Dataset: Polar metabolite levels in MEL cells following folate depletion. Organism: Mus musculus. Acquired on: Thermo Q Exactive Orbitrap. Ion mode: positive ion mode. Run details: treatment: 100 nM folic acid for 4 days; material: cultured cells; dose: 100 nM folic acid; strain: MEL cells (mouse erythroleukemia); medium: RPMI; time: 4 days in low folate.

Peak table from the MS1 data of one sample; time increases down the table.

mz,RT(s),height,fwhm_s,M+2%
88.022,271,1.2e5,22,-
251.981,271,1.2e5,38,-
184.097,271,1.1e5,46,-
198.112,271,9.7e4,37,-
207.124,271,9.6e4,188,-
136.023,271,8.2e4,15,-
184.133,271,7.4e4,48,-
299.118,271,7.4e4,17,-
176.037,271,6.8e4,7,-
447.346,271,6.0e4,6,-
257.153,271,5.9e4,6,-
159.169,271,5.8e4,54,-
267.195,271,5.7e4,10,-
210.133,273,3.8e5,22,-
146.118,273,2.0e5,25,-
178.072,273,1.8e5,22,-
267.077,273,1.4e5,37,-
361.208,273,1.2e5,23,-
324.091,273,1.1e5,35,-
416.050,273,8.1e4,166,-
131.162,273,7.9e4,80,-
223.108,273,7.9e4,23,-
763.594,273,6.5e4,17,-
286.139,273,6.3e4,51,-
331.197,273,6.2e4,13,-
373.241,273,5.6e4,19,-
216.196,273,5.5e4,6,-
153.051,273,5.5e4,16,-
117.080,274,1.0e5,9,-
358.222,274,6.6e4,6,-
238.180,274,6.5e4,7,-
164.067,274,5.6e4,7,-
850.783,276,5.5e4,19,-
236.164,276,5.3e4,44,-
326.146,277,1.1e5,25,-
148.025,277,8.4e4,120,-
234.982,278,2.1e5,25,-
421.335,278,6.9e4,16,-
282.982,278,6.4e4,22,-
116.071,278,6.1e4,6,-
162.998,280,2.1e5,26,-
339.180,280,9.1e4,21,-
282.150,280,8.5e4,13,-
139.067,281,2.2e5,16,-
114.066,281,1.4e5,17,-
250.956,281,8.2e4,10,-
184.133,281,6.7e4,9,-
289.055,283,4.9e5,20,-
361.173,283,2.5e5,19,-
336.195,283,2.3e5,17,-
240.071,283,2.2e5,33,-
291.157,283,1.3e5,29,-
116.079,283,1.0e5,14,-
316.150,283,1.0e5,8,-
246.133,283,7.7e4,14,-
814.631,283,7.1e4,7,-
227.103,283,6.4e4,7,-
260.185,283,5.7e4,20,-
708.512,284,3.7e5,243,-
118.082,284,2.3e5,17,-
116.053,284,1.8e5,266,-
226.082,284,1.6e5,19,-
221.115,284,9.6e4,41,-
247.166,284,9.0e4,67,-
202.035,284,8.7e4,85,-
190.126,284,7.7e4,9,-
809.586,284,7.4e4,10,-
166.078,284,7.2e4,6,-
167.076,284,6.9e4,17,-
806.568,284,6.1e4,12,-
405.133,284,6.1e4,13,-
84.509,284,5.9e4,13,-
228.123,284,5.7e4,10,-
334.113,286,5.9e5,23,-
357.249,286,2.3e5,21,-
193.083,286,2.0e5,17,-
576.410,286,1.4e5,266,-
328.173,286,1.2e5,17,-
176.104,286,1.1e5,9,-
342.160,286,9.4e4,8,-
355.216,286,9.2e4,8,-
112.095,286,8.5e4,51,-
354.227,286,6.0e4,10,-
253.979,286,5.6e4,4,-
290.058,286,6.7e4,22,-
227.139,287,5.5e5,91,-
267.009,287,2.4e5,32,-
183.149,287,1.4e5,148,-
166.079,287,1.3e5,6,-
811.667,287,7.1e4,14,-
302.232,287,7.1e4,139,-
268.103,287,6.3e4,23,-
740.521,289,7.6e4,9,-
342.227,289,7.1e4,33,-
304.212,289,5.6e4,7,-
346.160,290,1.4e5,20,-
247.091,290,1.4e5,39,-
116.071,290,7.8e4,9,-
155.107,290,7.7e4,80,-
82.014,290,7.3e4,20,-
166.143,290,5.7e4,7,-
391.219,290,1.0e5,22,-
176.106,291,2.8e5,9,-
186.149,291,1.3e5,216,-
228.142,291,1.0e5,16,-
112.095,291,9.9e4,152,-
176.175,291,7.2e4,13,-
314.196,291,6.9e4,4,-
343.295,291,6.3e4,9,-
186.112,291,6.0e4,6,-
127.087,291,5.7e4,10,-
176.191,291,5.5e4,6,-
404.217,291,5.4e4,10,-
125.071,293,5.7e5,20,-
234.077,293,2.9e5,234,-
140.079,293,2.4e5,17,-
149.060,293,2.2e5,19,-
171.103,293,2.0e5,20,-
227.085,293,1.9e5,39,-
420.201,293,1.8e5,9,-
210.050,293,1.5e5,17,-
167.084,293,1.1e5,14,-
230.158,293,1.0e5,23,-
290.269,293,9.7e4,4,-
308.044,293,9.3e4,5,-
648.462,293,9.0e4,59,-
735.571,293,8.6e4,19,-
170.118,293,8.2e4,35,-
118.065,293,7.4e4,6,-
260.070,293,6.9e4,4,-
190.126,293,6.7e4,7,-
488.272,293,5.7e4,4,-
340.258,293,5.4e4,7,-
326.196,293,5.4e4,9,-
275.233,293,5.4e4,9,-
111.081,294,3.0e5,19,-
169.084,294,2.1e5,17,-
178.118,294,1.9e5,20,-
103.054,294,1.5e5,16,-
364.136,294,1.3e5,95,-
234.144,294,1.1e5,45,-
277.199,294,1.0e5,207,-
91.743,294,9.4e4,10,-
570.457,294,9.3e4,99,-
410.174,294,9.2e4,13,-
162.076,294,7.2e4,6,-
257.152,294,7.0e4,6,-
260.185,294,6.4e4,6,-
275.258,294,5.8e4,4,-
205.086,294,5.7e4,10,-
281.174,294,5.6e4,52,-
274.201,294,5.4e4,6,-
158.090,296,2.2e5,16,-
83.060,296,1.1e5,10,-
114.073,296,9.2e4,12,-
189.087,296,8.4e4,54,-
246.134,296,7.7e4,57,-
775.639,296,7.2e4,16,-
814.687,296,6.6e4,32,-
346.258,296,6.5e4,20,-
199.049,296,5.8e4,14,-
252.109,296,5.7e4,4,-
255.145,296,5.5e4,4,-
128.101,297,6.4e5,19,-
176.107,297,3.6e5,9,-
220.077,297,2.6e5,17,-
198.095,297,1.1e5,10,-
766.536,297,7.8e4,6,-
414.245,297,7.7e4,12,-
156.138,299,8.2e4,84,-
82.014,299,7.0e4,32,-
180.102,299,6.1e4,35,-
355.368,299,5.3e4,4,-
290.134,300,8.3e4,57,-
254.125,302,4.3e5,16,-
114.111,302,3.2e5,164,-
253.117,302,2.8e5,17,-
270.119,302,2.1e5,13,-
709.515,302,1.8e5,237,-
168.138,302,1.7e5,297,-
335.192,302,1.6e5,53,-
269.135,302,9.3e4,17,-
148.025,302,8.7e4,71,-
789.617,302,8.6e4,20,-
368.425,302,7.5e4,6,-
678.505,302,6.4e4,6,-
203.183,302,6.0e4,15,-
168.066,302,6.0e4,26,-
243.055,302,5.8e4,7,-
550.629,302,5.7e4,32,-
137.065,302,5.7e4,6,-
178.072,303,6.8e4,28,-
250.051,303,6.7e4,25,-
204.087,304,2.1e5,25,-
212.149,304,1.7e5,25,-
189.073,304,1.3e5,18,-
206.066,304,9.4e4,33,-
310.310,304,8.3e4,10,-
238.180,304,6.8e4,28,-
183.169,306,8.8e4,187,-
